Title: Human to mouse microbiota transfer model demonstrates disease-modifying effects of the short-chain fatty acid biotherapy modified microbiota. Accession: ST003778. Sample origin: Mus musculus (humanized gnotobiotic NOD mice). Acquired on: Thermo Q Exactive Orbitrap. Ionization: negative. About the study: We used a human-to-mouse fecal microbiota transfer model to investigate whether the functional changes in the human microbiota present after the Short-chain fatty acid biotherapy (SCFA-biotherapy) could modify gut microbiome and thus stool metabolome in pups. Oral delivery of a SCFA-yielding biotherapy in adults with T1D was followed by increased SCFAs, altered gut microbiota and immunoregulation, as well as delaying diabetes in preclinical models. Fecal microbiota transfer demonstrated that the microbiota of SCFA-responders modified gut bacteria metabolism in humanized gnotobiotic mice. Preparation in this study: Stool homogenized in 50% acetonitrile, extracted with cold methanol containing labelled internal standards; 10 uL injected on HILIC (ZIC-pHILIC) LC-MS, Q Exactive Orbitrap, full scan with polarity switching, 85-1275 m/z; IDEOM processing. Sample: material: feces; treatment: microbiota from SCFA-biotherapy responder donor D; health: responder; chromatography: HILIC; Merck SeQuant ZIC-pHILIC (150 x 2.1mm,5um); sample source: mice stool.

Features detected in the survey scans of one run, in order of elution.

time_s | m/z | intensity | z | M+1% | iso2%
318 | 224.0563 | 2.5e5 | - | - | -
319 | 247.1190 | 1.0e6 | - | - | -
319 | 459.3752 | 8.6e5 | - | - | -
319 | 215.1035 | 5.1e5 | - | - | -
319 | 361.1614 | 4.3e5 | - | - | -
319 | 478.2922 | 2.6e5 | - | - | -
319 | 364.1619 | 2.6e5 | - | - | -
320 | 501.3582 | 8.5e5 | - | - | -
320 | 605.4051 | 7.8e5 | - | - | -
320 | 125.8997 | 5.3e5 | - | - | -
320 | 367.1621 | 4.5e5 | - | - | -
320 | 215.1292 | 4.1e5 | - | - | -
320 | 232.0621 | 3.6e5 | - | - | -
320 | 280.1186 | 3.4e5 | - | - | -
320 | 485.2218 | 3.2e5 | - | - | -
320 | 391.1744 | 3.1e5 | - | - | -
320 | 231.0877 | 2.7e5 | - | - | -
321 | 257.0819 | 2.0e6 | 1 | 18 | -
321 | 241.0858 | 1.3e6 | - | - | -
321 | 390.2735 | 3.0e5 | - | - | -
321 | 514.3226 | 3.0e5 | - | - | -
321 | 112.9724 | 2.7e5 | - | - | -
321 | 300.1084 | 2.6e5 | - | - | -
322 | 287.1870 | 2.5e6 | 1 | 19 | -
322 | 116.9070 | 3.5e5 | - | - | -
323 | 123.9019 | 8.6e5 | - | - | -
323 | 259.1185 | 3.7e5 | - | - | -
323 | 321.0979 | 3.5e5 | - | - | -
323 | 503.3717 | 2.9e5 | - | - | -
323 | 320.1140 | 2.9e5 | - | - | -
324 | 114.9361 | 3.4e5 | - | - | -
324 | 118.9040 | 3.2e5 | - | - | -
324 | 320.0771 | 3.1e5 | - | - | -
324 | 331.1517 | 3.1e5 | - | - | -
324 | 203.0835 | 2.9e5 | - | - | -
324 | 285.0976 | 2.9e5 | - | - | -
324 | 188.0930 | 2.8e5 | - | - | -
325 | 490.3615 | 1.7e6 | - | - | -
325 | 339.1070 | 3.8e5 | - | - | -
325 | 619.4216 | 3.2e5 | - | - | -
